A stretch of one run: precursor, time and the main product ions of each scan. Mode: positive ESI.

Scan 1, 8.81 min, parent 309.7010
+++ above 25% of base peak at m/z 239.1560,248.1592,257.1688,292.2613,295.6920,298.1935,298.6943,307.2009.
++ 5-25% at m/z 97.9924,147.1179,266.1783,299.1994,305.6883,307.7011.

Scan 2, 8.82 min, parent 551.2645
+++ above 25% of base peak at m/z 551.2642.
++ 5-25% at m/z 495.2789,523.2684,524.2761.
+ below 5% at m/z 184.0767,407.2256,408.2293,423.2592,435.2188,436.2239,451.2465,507.2460,508.2447,548.3039.

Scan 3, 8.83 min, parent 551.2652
+++ above 25% of base peak at m/z 551.2640.
++ 5-25% at m/z 523.2714,524.2696.
+ below 5% at m/z 393.2064,409.2322,435.2247,451.2458,463.2150,495.2735,507.2389,508.2412,536.2522,549.3040,549.3948.

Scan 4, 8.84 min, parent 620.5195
+++ above 25% of base peak at m/z 321.2386,322.2442,322.2733.
+ below 5% at m/z 184.0707,307.1895,319.2281,323.1859,323.2453,323.2779,353.1874,540.0002,546.2514,605.2378,617.4189.

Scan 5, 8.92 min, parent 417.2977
+++ above 25% of base peak at m/z 417.2951.
++ 5-25% at m/z 295.2393.
+ below 5% at m/z 81.0710,107.0879,131.0842,135.1190,137.0585,151.0742,155.0089,204.1033,259.2418,320.1472,363.1657,391.2433.

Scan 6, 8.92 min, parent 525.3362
+++ above 25% of base peak at m/z 353.3054,525.3391.
++ 5-25% at m/z 145.0809,184.0745,354.3112,507.3146,523.2991.
+ below 5% at m/z 95.0868,331.1372,490.3219,522.3531,523.3545,523.7408,523.8022.

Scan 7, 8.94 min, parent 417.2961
+++ above 25% of base peak at m/z 417.2964.
++ 5-25% at m/z 105.0707,121.1000,133.0995,135.1128,175.1460,187.1453,202.1211,212.1095,295.2377,318.1484,345.1640,347.1891,363.1680.

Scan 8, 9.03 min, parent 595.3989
+++ above 25% of base peak at m/z 97.0256,595.3957.
++ 5-25% at m/z 107.0880,135.1156,208.0597,296.1855,337.2058,337.2534,339.2184,374.2585,462.2635,498.2987,592.3796,593.3901.

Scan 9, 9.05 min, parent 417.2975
+++ above 25% of base peak at m/z 417.2965.
++ 5-25% at m/z 147.1180.
+ below 5% at m/z 111.1162,133.1012,202.1250,216.1377,218.1667,255.2195,285.1255,295.2316,308.1877,337.2120,368.2504,415.2300.

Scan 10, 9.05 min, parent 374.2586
+++ above 25% of base peak at m/z 337.2037,374.2582.
++ 5-25% at m/z 81.0688,109.0914,112.0275,119.0865,131.0010,145.1031,149.0115,167.0219,223.0488,245.2229,319.1956,338.2061.

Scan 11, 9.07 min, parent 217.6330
+++ above 25% of base peak at m/z 131.0020,149.0134,167.0239,197.1192,206.1243.
++ 5-25% at m/z 81.0724,95.0858,100.9912,132.0100,133.0008,133.0981,163.1498,185.0293,207.1309.

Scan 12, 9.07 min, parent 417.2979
+++ above 25% of base peak at m/z 417.2979.
++ 5-25% at m/z 131.0853,159.1144,216.1831,258.2314,299.2311,305.1936,317.1725,374.2714,384.3558,391.2309,415.2842,415.3219,415.3863.

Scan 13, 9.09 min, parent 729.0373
+++ above 25% of base peak at m/z 374.2578,374.7602,377.2651,551.3965,551.8987.
++ 5-25% at m/z 131.0014,197.1204,319.1929,337.2053,375.2638,552.3998.
+ below 5% at m/z 206.1245,338.2092,378.2713.

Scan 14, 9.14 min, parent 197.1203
+++ above 25% of base peak at m/z 81.0687,131.0023,149.0117,167.0229,197.1186.
++ 5-25% at m/z 79.0581,83.0883,91.0558,98.9787,107.0852,136.1257,147.1185,150.0119,170.0924.

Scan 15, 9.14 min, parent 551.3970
+++ above 25% of base peak at m/z 374.2582,374.7590.
++ 5-25% at m/z 131.0021,149.0108,206.1257,243.1443,319.1950,337.2058,375.2604,551.3950.
+ below 5% at m/z 145.0855,338.2121,355.2134,531.3053.

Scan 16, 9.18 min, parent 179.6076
+++ above 25% of base peak at m/z 168.0950,177.1029.
++ 5-25% at m/z 81.0671,95.0854,109.0668,109.0921,129.0736,135.1063,136.9893,165.0605,165.0778,166.0644,167.0847,171.0493.

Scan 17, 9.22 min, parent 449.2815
+++ above 25% of base peak at m/z 177.0549,431.2686,432.2756,449.2781.
++ 5-25% at m/z 121.1019,122.0994,155.0095,183.0403,201.1125,216.1422,387.2065,401.2141,402.2302,415.2425.

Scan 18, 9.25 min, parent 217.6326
+++ above 25% of base peak at m/z 149.0139,197.1197,206.1241.
++ 5-25% at m/z 81.0666,95.0874,120.0018,131.0039,132.0037,135.1156,167.0245,175.1508,179.1422,185.0348,202.1226.

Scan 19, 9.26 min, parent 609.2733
+++ above 25% of base peak at m/z 607.2561,609.2654.
++ 5-25% at m/z 149.1320,474.2052,477.2369,509.2605,520.2479,533.2495,547.2320,550.2548,593.4832,606.4290,607.3383,607.4299.

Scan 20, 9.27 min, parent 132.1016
+++ above 25% of base peak at m/z 86.0961,132.1040.
++ 5-25% at m/z 110.0474.
+ below 5% at m/z 111.0136,113.0812.

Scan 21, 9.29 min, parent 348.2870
+++ above 25% of base peak at m/z 348.2886.
++ 5-25% at m/z 127.1105,133.0971,177.1338,184.0757,191.1870,203.1784,209.1288,320.8029,337.2694,338.2093,346.2380.
+ below 5% at m/z 236.1704,291.1599.

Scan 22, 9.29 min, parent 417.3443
+++ above 25% of base peak at m/z 417.3393.
++ 5-25% at m/z 137.1343,202.0974,206.1313,261.1092,296.1824,319.1940,343.3056,350.2128,383.2603,399.3404,401.3604,415.2267,415.2853.

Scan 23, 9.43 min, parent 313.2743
+++ above 25% of base peak at m/z 95.0842,311.1759,313.2766.
++ 5-25% at m/z 81.0709,115.0428,151.1503,155.1748,177.1583,219.2081,247.0833,270.2873,289.1544,293.2848,311.2629.

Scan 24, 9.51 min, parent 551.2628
+++ above 25% of base peak at m/z 551.2664.
++ 5-25% at m/z 131.0691,463.2150,523.2785,549.2572,549.3102,549.3699.
+ below 5% at m/z 95.0842,155.0136,184.0733,211.0409,435.2168,450.2420,549.2131.

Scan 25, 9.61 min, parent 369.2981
+++ above 25% of base peak at m/z 367.1960,369.2972.
++ 5-25% at m/z 132.1044,348.2639.
+ below 5% at m/z 81.0711,144.0616,154.0524,189.1592,228.0700,236.9967,338.2229,350.3506,367.2620,367.3271.

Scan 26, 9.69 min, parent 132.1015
+++ above 25% of base peak at m/z 86.0952,132.1000.
++ 5-25% at m/z 99.5138,108.5150.

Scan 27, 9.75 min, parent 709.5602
+++ above 25% of base peak at m/z 353.2672,379.2807.
++ 5-25% at m/z 148.0084,258.2177,349.2630,350.2838,351.2228,354.2648,356.2387,379.2349,380.2858,386.2549,707.3947,707.5179.

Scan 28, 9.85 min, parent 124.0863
+++ above 25% of base peak at m/z 124.0849.
++ 5-25% at m/z 83.0570,84.9550.

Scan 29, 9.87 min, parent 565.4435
+++ above 25% of base peak at m/z 145.0858,565.4442.
++ 5-25% at m/z 104.1066,155.0109,184.0743,281.0773,547.3434.
+ below 5% at m/z 146.0911,170.1525,293.2054,295.2258,299.0889,386.2583,563.4052.

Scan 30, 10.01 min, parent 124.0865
+++ above 25% of base peak at m/z 124.0873.
++ 5-25% at m/z 122.0204.

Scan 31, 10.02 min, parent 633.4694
+++ above 25% of base peak at m/z 633.4692.
+ below 5% at m/z 184.0760,216.0605,303.2287,617.2145,631.4482.

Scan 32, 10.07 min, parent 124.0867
+++ above 25% of base peak at m/z 124.0882.
++ 5-25% at m/z 112.0060.

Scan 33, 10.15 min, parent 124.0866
+++ above 25% of base peak at m/z 124.0864.
++ 5-25% at m/z 83.0597.

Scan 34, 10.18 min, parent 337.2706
+++ above 25% of base peak at m/z 335.2729,337.2707.
++ 5-25% at m/z 81.0708,83.0875,95.0835,181.1607,185.1550,186.1270,187.1366,278.1998,280.2961,296.6951,301.7017,335.7578.

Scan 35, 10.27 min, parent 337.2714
+++ above 25% of base peak at m/z 337.2706.
++ 5-25% at m/z 331.2164,335.2682.
+ below 5% at m/z 94.0669,105.0712,121.0992,151.1141,245.2309,294.7355,295.1690,303.2379,303.7368,312.2415,313.2042.

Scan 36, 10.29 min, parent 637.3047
+++ above 25% of base peak at m/z 581.2431,635.4854,637.3054.
++ 5-25% at m/z 147.1135,337.0264,337.2340,393.0914,525.1818,582.2471.
+ below 5% at m/z 239.0441,321.2421,338.2418,526.1812,634.4792.

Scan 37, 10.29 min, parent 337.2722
+++ above 25% of base peak at m/z 337.2710.
++ 5-25% at m/z 79.0508,83.0844,116.0786,252.2271,291.2101,292.1935,295.1915,303.2400,313.1982,321.2518,335.2559.
+ below 5% at m/z 303.7375,331.2136.

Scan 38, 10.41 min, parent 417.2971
+++ above 25% of base peak at m/z 417.2969.
++ 5-25% at m/z 137.0600,177.0925,191.1064,399.2841,400.2905.
+ below 5% at m/z 90.0539,123.0419,138.0630,254.1989,256.8504,371.2514,415.2664,415.3305.

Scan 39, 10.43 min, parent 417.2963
+++ above 25% of base peak at m/z 417.2987.
++ 5-25% at m/z 123.0446,137.0596,161.1384,177.0932,191.1030,273.2233,289.2682,399.2828,401.3452,403.3652,415.3282.
+ below 5% at m/z 275.1531,339.2225.

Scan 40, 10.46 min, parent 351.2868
+++ above 25% of base peak at m/z 179.1399,349.2714,351.2855.
++ 5-25% at m/z 86.0990,88.0730,163.1488,293.2167,349.2399.
+ below 5% at m/z 110.1056,124.1156,129.8744,149.0292,155.1430,329.7434.

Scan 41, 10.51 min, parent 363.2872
+++ above 25% of base peak at m/z 363.2863.
+ below 5% at m/z 85.0634,147.1177,147.8274,149.0247,168.9370,211.2064,248.1343,253.0885,265.1456,276.8345,311.2384,357.2274,361.2794.

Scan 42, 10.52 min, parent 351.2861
+++ above 25% of base peak at m/z 349.2701,351.2872.
++ 5-25% at m/z 123.0790,293.2080.
+ below 5% at m/z 96.0872,109.1008,134.9883,140.0970,149.0249,175.0939,179.1399,210.1225,229.1997,313.3017.

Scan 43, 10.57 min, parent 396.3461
+++ above 25% of base peak at m/z 86.0927,111.1116,132.1002,134.1086,348.2984,350.3491,396.3442.
++ 5-25% at m/z 200.1471,218.0320,301.1322,351.3446,359.2373,361.3008,394.3133.

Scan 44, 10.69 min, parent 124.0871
+++ above 25% of base peak at m/z 124.0868.
+ below 5% at m/z 84.0446.

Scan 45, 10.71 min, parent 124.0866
+++ above 25% of base peak at m/z 124.0397,124.0869.
++ 5-25% at m/z 123.0863.
+ below 5% at m/z 123.0573.

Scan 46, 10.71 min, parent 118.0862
+++ above 25% of base peak at m/z 118.0883.
++ 5-25% at m/z 76.9328,94.9428,101.0619.

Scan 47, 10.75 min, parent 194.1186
+++ above 25% of base peak at m/z 194.1197.
++ 5-25% at m/z 135.0407,165.0625.

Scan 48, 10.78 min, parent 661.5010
+++ above 25% of base peak at m/z 337.2335,661.5015.
++ 5-25% at m/z 338.2365,347.2571,348.2594.
+ below 5% at m/z 305.2505,337.1805,347.1956,362.2257,658.3922,658.4748,659.3902,659.4860,659.5778.

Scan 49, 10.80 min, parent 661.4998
+++ above 25% of base peak at m/z 337.2348,661.5019.
++ 5-25% at m/z 338.2390,347.2549,659.4896.
+ below 5% at m/z 301.1015,339.2613,348.2601,365.2651,369.3484,504.2265,524.5165,658.4973,659.4431.

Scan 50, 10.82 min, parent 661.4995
+++ above 25% of base peak at m/z 337.2343,661.5013.
++ 5-25% at m/z 338.2384,347.2515,659.4824.
+ below 5% at m/z 216.0641,337.1581,339.2380,348.2586,363.2379,524.4940,658.4796,659.3953,659.4299.

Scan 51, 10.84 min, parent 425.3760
+++ above 25% of base peak at m/z 119.0839,191.1772,287.1967,423.3233,425.3744.
++ 5-25% at m/z 123.1179,177.0190,189.1634,247.2385,303.1636,325.2502,385.2342,409.4104,417.6996.

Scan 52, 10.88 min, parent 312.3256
+++ above 25% of base peak at m/z 310.3057,312.3237.
++ 5-25% at m/z 81.0665,153.1631,179.0626,189.1109,240.2347,242.2330,246.1510,247.2064,247.2431,256.2693,267.1475,293.1237.

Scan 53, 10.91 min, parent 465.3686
+++ above 25% of base peak at m/z 431.2668,465.3661.
++ 5-25% at m/z 142.0706,179.0759,201.1280,216.1451,248.1155,329.0212,401.2357,402.2239,445.3676,462.4166,463.2750,463.3200.

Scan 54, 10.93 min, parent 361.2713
+++ above 25% of base peak at m/z 361.2715.
++ 5-25% at m/z 149.0259,165.1276,173.0901,182.1131,215.1826,260.0875,283.2388,332.1710,359.2057,359.3071.
+ below 5% at m/z 209.0651,252.1360,279.2467.

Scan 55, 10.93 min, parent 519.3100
+++ above 25% of base peak at m/z 519.3071.
++ 5-25% at m/z 137.1324,174.1335,184.0737,248.1036,309.1867,377.2302,380.1859,465.3803,479.2675,479.8535,501.3785,516.3643,516.4351.

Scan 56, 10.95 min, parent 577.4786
+++ above 25% of base peak at m/z 577.4813.
++ 5-25% at m/z 99.0772,109.1021,111.1142,123.1203,137.1311,184.0732,263.2460,524.4333,539.4558,575.3322,575.3657,575.4142,575.4659.

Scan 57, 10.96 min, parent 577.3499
+++ above 25% of base peak at m/z 577.3539.
++ 5-25% at m/z 83.0850,137.0592,147.1186,243.2139,245.2295,278.2252,305.2925,321.2751,574.4115,575.3280,575.4062,575.4392,575.4784.

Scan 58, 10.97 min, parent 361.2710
+++ above 25% of base peak at m/z 361.2739.
++ 5-25% at m/z 109.0990,112.9879,117.0561,156.0872,165.1128,222.0903,261.1451,270.0852,301.1428,341.1687,347.3160,355.3208,359.2500.

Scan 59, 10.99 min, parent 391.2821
+++ above 25% of base peak at m/z 81.0734,96.0879,161.1285,162.9656,211.1163,225.1090,232.0193,235.0985,331.1616,333.1943,335.2082,368.2253,384.2525,389.2575.

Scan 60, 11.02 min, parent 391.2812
+++ above 25% of base peak at m/z 391.2771.
++ 5-25% at m/z 144.9718,148.9562,168.9725,189.0839,205.0317,212.9929,254.0396,389.2875.
+ below 5% at m/z 189.0031,196.0590,219.2066,333.1801,387.1898.

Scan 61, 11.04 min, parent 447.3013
+++ above 25% of base peak at m/z 230.1497,389.2251,447.2984.
++ 5-25% at m/z 188.0944,203.1181,216.1331,217.1368,231.1473,370.2028,390.2236,391.2503,427.3725,430.2796,431.2698.

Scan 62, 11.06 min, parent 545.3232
+++ above 25% of base peak at m/z 545.3202.
++ 5-25% at m/z 542.3615,543.3960.
+ below 5% at m/z 165.0935,193.0812,226.1615,286.2235,342.2072,389.7521,424.7555,459.2909,507.4923,526.9841,543.3573.

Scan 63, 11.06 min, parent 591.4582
+++ above 25% of base peak at m/z 369.3535,589.3510,591.4576.
++ 5-25% at m/z 161.1347,184.0723,204.0895,222.1022,247.2411,301.1609,319.0169,572.4733,589.4528.
+ below 5% at m/z 243.2080,445.2573.

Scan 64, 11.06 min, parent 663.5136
+++ above 25% of base peak at m/z 661.5015,663.5165.
++ 5-25% at m/z 337.2318,363.2483,647.4305,661.4312.
+ below 5% at m/z 279.2295,338.2422,388.1914,551.3239,599.5017,647.4805,660.3878,660.4380.

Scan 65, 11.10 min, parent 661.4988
+++ above 25% of base peak at m/z 661.5012.
++ 5-25% at m/z 117.0923,225.1561,234.1445,320.2610,322.2404,335.1501,337.2326,353.1938,396.2669,551.3391,658.4771,659.4742,659.5409.

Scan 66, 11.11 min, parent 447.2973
+++ above 25% of base peak at m/z 230.1530,427.3647,428.3600,447.2968.
++ 5-25% at m/z 164.0806,165.0888,187.0967,202.1212,203.1169,231.1490,389.2124,417.2205,430.2701,445.3750.

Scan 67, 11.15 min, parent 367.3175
+++ above 25% of base peak at m/z 367.3172.
++ 5-25% at m/z 365.1500,365.3006.
+ below 5% at m/z 85.0986,99.1121,144.0625,154.1704,167.1389,179.1433,230.0376,321.2425,346.7967,351.1829,358.3155.

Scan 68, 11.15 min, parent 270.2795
+++ above 25% of base peak at m/z 270.2758.
++ 5-25% at m/z 97.0976,126.0108,127.0404,158.9967,160.9817.
+ below 5% at m/z 84.0835,224.1014.

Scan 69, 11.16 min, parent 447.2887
+++ above 25% of base peak at m/z 447.2880.
++ 5-25% at m/z 216.1363,230.1525,428.3689.
+ below 5% at m/z 85.0719,116.0574,140.1031,155.0135,188.0915,227.0681,231.1504,258.9176,415.2719,428.3311.

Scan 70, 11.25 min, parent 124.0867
+++ above 25% of base peak at m/z 124.0867.
++ 5-25% at m/z 123.0916,124.0376.
+ below 5% at m/z 124.0206.

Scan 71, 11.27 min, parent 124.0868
+++ above 25% of base peak at m/z 124.0866.
+ below 5% at m/z 82.9383.

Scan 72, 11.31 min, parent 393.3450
+++ above 25% of base peak at m/z 83.0858,97.1012,131.0774,147.1154,159.1232,161.0034,162.1071,175.1400,193.1288,227.1431,309.2634,324.2738,379.3100,391.3317.

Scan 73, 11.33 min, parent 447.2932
+++ above 25% of base peak at m/z 447.2979.
++ 5-25% at m/z 165.0899,183.0420,187.0380,195.1001,216.1403,230.1511,389.2222,390.2237,391.2317,427.3531,428.3616,431.2888,445.3062.

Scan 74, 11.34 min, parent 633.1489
+++ above 25% of base peak at m/z 633.1490.
+ below 5% at m/z 299.0945,301.0600,339.1957,357.0631,371.0970,373.0980,374.0918,630.4243,630.4569,630.5177,631.4057,631.4595,631.4937.

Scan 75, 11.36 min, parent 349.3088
+++ above 25% of base peak at m/z 349.3073.
++ 5-25% at m/z 111.0434,199.0591.
+ below 5% at m/z 88.1107,94.0710,149.1242,155.1813,184.1715,191.1747,240.2336,293.2826,331.3265,337.7038,347.3150.

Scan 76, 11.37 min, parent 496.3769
+++ above 25% of base peak at m/z 496.3794.
++ 5-25% at m/z 109.1019,202.1238,268.1826,310.2182,338.2452,436.3185,437.3394,493.3723.
+ below 5% at m/z 276.2207,312.2352,364.2205,494.3130,494.3563.

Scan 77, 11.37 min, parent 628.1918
+++ above 25% of base peak at m/z 223.0651,225.0436,299.0596,355.0708,356.0669,371.1008,372.1047,625.4731,626.4413.
++ 5-25% at m/z 283.0315,285.0099,303.0218,359.0261,625.4196.

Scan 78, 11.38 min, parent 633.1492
+++ above 25% of base peak at m/z 633.1487.
++ 5-25% at m/z 631.4572,631.4960.
+ below 5% at m/z 216.1346,301.0562,337.1804,353.6600,357.0683,372.1034,373.0948,515.3802,616.4676,630.4579,630.4933.

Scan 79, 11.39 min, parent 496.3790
+++ above 25% of base peak at m/z 496.3788.
++ 5-25% at m/z 97.9976,186.0971,212.1019,255.2010,268.1692,300.2369,340.2567,354.2104,372.2573,435.3399,494.5534.
+ below 5% at m/z 213.1201,494.3997.

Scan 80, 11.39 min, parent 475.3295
+++ above 25% of base peak at m/z 258.1846,473.3016.
++ 5-25% at m/z 119.0792,215.1294,228.1378,230.1488,243.1613,259.1908,313.2725.
+ below 5% at m/z 95.0851,97.1002,186.0935,467.7348,473.3656.

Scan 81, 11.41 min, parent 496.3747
+++ above 25% of base peak at m/z 496.3767.
++ 5-25% at m/z 133.1001,165.0756,170.9790,218.1516,225.1069,348.2405,397.3746,436.3179,449.2472,482.3484,493.3459,494.3711,494.5688.

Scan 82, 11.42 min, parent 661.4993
+++ above 25% of base peak at m/z 661.4976.
++ 5-25% at m/z 658.4648,659.4528.
+ below 5% at m/z 185.1369,205.1079,364.2906,408.3246,541.1280,551.3354,613.0655,629.5408,655.3198,658.3651,658.5229.

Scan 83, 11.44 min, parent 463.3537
+++ above 25% of base peak at m/z 463.3573.
++ 5-25% at m/z 109.0652,383.2556,433.3371,435.3662,445.3582,460.2090,461.3510.
+ below 5% at m/z 150.1344,163.1517,169.0854,191.0119,377.2365,461.3066.

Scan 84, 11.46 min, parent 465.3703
+++ above 25% of base peak at m/z 463.3560,465.3710.
++ 5-25% at m/z 153.0581,177.1103,374.3503,433.3365.
+ below 5% at m/z 137.0562,141.0896,157.0183,169.0307,301.9913,306.2664,462.3315,462.4420.

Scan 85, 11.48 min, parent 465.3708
+++ above 25% of base peak at m/z 463.3580.
++ 5-25% at m/z 177.1187,271.2077,311.9854,343.2970,369.2642,417.2268,445.4330.
+ below 5% at m/z 167.0867,232.0445,341.1733,393.1850,453.0884,463.2426.

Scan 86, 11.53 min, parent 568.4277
+++ above 25% of base peak at m/z 568.4260.
++ 5-25% at m/z 107.0849,119.0836,135.1163,143.0866,157.1012,159.1153,161.1342,171.1171,209.1321,351.2780,476.3658,477.3503,549.4222.

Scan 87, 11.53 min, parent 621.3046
+++ above 25% of base peak at m/z 618.4957,619.4894,621.3073.
++ 5-25% at m/z 137.0997,177.0517,321.2414,397.3831,433.2359,446.2026,460.2288,474.2418,533.2489,562.2988,587.5162.

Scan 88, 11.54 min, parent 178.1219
+++ above 25% of base peak at m/z 178.1243.
++ 5-25% at m/z 118.9687,119.0499,120.0795.
+ below 5% at m/z 121.1030.

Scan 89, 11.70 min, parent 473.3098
+++ above 25% of base peak at m/z 471.3506,473.3126.
++ 5-25% at m/z 184.0964,188.1142,241.1491,254.1577,257.1721,264.2656,309.6726,344.8590,417.2465,418.2652,470.3219,471.1515.

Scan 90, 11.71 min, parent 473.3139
+++ above 25% of base peak at m/z 361.1972,471.3353,473.3087.
++ 5-25% at m/z 97.0636,98.1107,188.0982,216.1367,249.0719,335.1285,415.2360,415.2676,456.2819,471.2975,471.3812.

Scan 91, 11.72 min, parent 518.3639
+++ above 25% of base peak at m/z 201.1166,216.1373.
++ 5-25% at m/z 77.0616,128.9564,151.0784,173.0789,186.0944,188.1111,217.1424,314.1171,315.1221,383.1727,515.3795,518.3574.

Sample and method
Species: Mus musculus
Instrument: maXis
Antibiotics: none
Time: 2-3 months
Strain: FVB
Material: feces
Method: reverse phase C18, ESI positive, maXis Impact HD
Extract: ethanol-water (9:1)
Treatment: normal chow diet
Title: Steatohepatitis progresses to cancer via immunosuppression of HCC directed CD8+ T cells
